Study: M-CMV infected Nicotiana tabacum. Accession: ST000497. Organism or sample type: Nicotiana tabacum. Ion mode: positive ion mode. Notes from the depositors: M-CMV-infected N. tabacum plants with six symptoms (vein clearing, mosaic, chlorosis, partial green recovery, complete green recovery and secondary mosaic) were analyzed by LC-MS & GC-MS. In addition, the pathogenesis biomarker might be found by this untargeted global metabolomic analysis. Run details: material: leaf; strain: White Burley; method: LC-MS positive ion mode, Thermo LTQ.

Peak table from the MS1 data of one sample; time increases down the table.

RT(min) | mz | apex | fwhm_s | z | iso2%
2.24 | 82.9 | 3.3e4 | 2 | - | -
2.24 | 487.0 | 2.2e4 | 2 | - | -
2.24 | 518.2 | 1.8e4 | 3 | 1 | -
2.24 | 192.2 | 1.8e4 | 3 | - | -
2.24 | 684.3 | 1.8e4 | 2 | 1 | -
2.24 | 600.4 | 1.4e4 | 5 | - | -
2.24 | 570.1 | 1.3e4 | 2 | 1 | -
2.24 | 504.2 | 1.3e4 | 3 | 1 | -
2.24 | 340.2 | 1.2e4 | 6 | - | -
2.24 | 328.2 | 1.2e4 | 4 | - | -
2.25 | 208.4 | 6.3e4 | 2 | - | -
2.25 | 579.2 | 2.1e4 | 2 | 1 | -
2.26 | 362.0 | 3.5e4 | 2 | 1 | 24
2.26 | 417.2 | 2.7e4 | 2 | - | -
2.26 | 414.1 | 2.6e4 | 3 | 1 | -
2.26 | 183.2 | 2.6e4 | 2 | - | -
2.26 | 231.3 | 1.6e4 | 3 | - | -
2.26 | 341.1 | 1.3e4 | 3 | - | -
2.26 | 416.5 | 1.2e4 | 4 | - | -
2.26 | 413.6 | 2.4e4 | 3 | - | -
2.27 | 227.1 | 2.9e4 | 2 | - | -
2.27 | 409.0 | 1.7e4 | 2 | 1 | -
2.28 | 385.3 | 2.5e4 | 2 | - | -
2.28 | 319.2 | 2.1e4 | 3 | - | -
2.28 | 338.2 | 1.9e4 | 2 | - | -
2.28 | 294.2 | 1.5e4 | 3 | - | -
2.28 | 314.2 | 1.4e4 | 2 | - | -
2.28 | 746.3 | 1.7e4 | 2 | - | -
2.28 | 697.3 | 1.4e4 | 2 | 1 | -
2.29 | 298.2 | 3.7e4 | 3 | - | -
2.29 | 276.2 | 2.0e4 | 2 | - | -
2.29 | 478.1 | 1.2e4 | 2 | - | -
2.29 | 424.3 | 1.2e4 | 2 | - | -
2.30 | 284.1 | 4.8e4 | 2 | 1 | -
2.30 | 143.1 | 1.7e4 | 31 | - | -
2.30 | 289.2 | 1.5e4 | 3 | - | -
2.30 | 342.2 | 1.2e4 | 2 | - | -
2.30 | 245.1 | 1.2e4 | 3 | - | -
2.30 | 283.3 | 1.2e4 | 7 | - | -
2.31 | 351.3 | 2.9e4 | 2 | - | -
2.31 | 450.2 | 2.0e4 | 2 | - | -
2.31 | 882.7 | 1.9e4 | 2 | 1 | -
2.31 | 358.3 | 1.3e4 | 3 | - | -
2.31 | 261.2 | 1.3e4 | 2 | - | -
2.31 | 356.2 | 1.2e4 | 2 | - | -
2.32 | 408.0 | 5.4e4 | 2 | 1 | -
2.32 | 303.5 | 3.1e4 | 10 | - | -
2.32 | 456.3 | 1.9e4 | 2 | - | -
2.32 | 236.1 | 1.7e4 | 5 | - | -
2.32 | 297.1 | 1.3e4 | 3 | - | -
2.33 | 726.7 | 1.3e4 | 3 | 1 | -
2.34 | 599.5 | 5.1e4 | 2 | 1 | -
2.34 | 600.5 | 1.9e4 | 3 | - | -
2.34 | 336.3 | 1.3e4 | 2 | - | -
2.34 | 545.2 | 4.8e4 | 2 | 1 | 12
2.34 | 312.2 | 4.1e4 | 2 | 1 | -
2.34 | 194.1 | 2.6e4 | 6 | - | -
2.34 | 317.3 | 2.4e4 | 2 | - | -
2.34 | 252.2 | 1.7e4 | 4 | - | -
2.34 | 238.1 | 1.6e4 | 2 | - | -
2.34 | 383.3 | 1.6e4 | 3 | - | -
2.34 | 332.1 | 1.4e4 | 2 | - | -
2.34 | 329.1 | 1.3e4 | 3 | - | -
2.34 | 235.2 | 1.2e4 | 10 | - | -
2.34 | 394.3 | 1.2e4 | 3 | - | -
2.34 | 311.5 | 1.2e4 | 3 | - | -
2.34 | 503.4 | 1.2e4 | 2 | - | -
2.35 | 697.2 | 3.8e4 | 1 | 1 | 21
2.35 | 387.2 | 3.6e4 | 2 | - | -
2.35 | 296.0 | 2.3e4 | 17 | - | -
2.35 | 446.1 | 1.3e4 | 13 | - | -
2.35 | 263.2 | 1.3e4 | 2 | - | -
2.35 | 334.4 | 1.2e4 | 9 | - | -
2.36 | 342.2 | 5.2e4 | 2 | 1 | -
2.36 | 231.2 | 4.1e4 | 2 | - | -
2.36 | 347.3 | 2.3e4 | 2 | - | -
2.36 | 144.1 | 2.0e4 | 3 | - | -
2.36 | 380.3 | 1.4e4 | 3 | - | -
2.36 | 397.3 | 1.4e4 | 2 | 1 | -
2.36 | 375.1 | 1.2e4 | 2 | - | -
2.37 | 323.2 | 6.7e4 | 2 | - | -
2.38 | 162.1 | 1.6e4 | 22 | - | -
2.39 | 455.4 | 1.4e4 | 2 | - | -
2.39 | 175.2 | 1.3e4 | 7 | - | -
2.39 | 174.2 | 5.0e4 | 2 | - | -
2.39 | 450.3 | 2.0e4 | 2 | 1 | -
2.39 | 224.1 | 1.5e4 | 7 | - | -
2.40 | 295.1 | 6.9e4 | 2 | - | -
2.40 | 152.1 | 6.8e4 | 2 | - | -
2.40 | 442.7 | 2.6e4 | 2 | - | -
2.40 | 265.3 | 2.0e4 | 3 | - | -
2.40 | 258.2 | 1.4e4 | 4 | - | -
2.40 | 482.5 | 1.3e4 | 2 | - | -
2.40 | 286.3 | 1.2e4 | 11 | - | -
2.41 | 195.1 | 5.4e4 | 3 | - | -
2.42 | 353.2 | 4.9e4 | 2 | 1 | -
2.42 | 340.2 | 4.5e4 | 2 | 1 | -
2.42 | 318.2 | 2.7e4 | 2 | - | -
2.42 | 502.1 | 2.5e4 | 1 | 1 | -
2.42 | 85.0 | 1.8e4 | 24 | - | -
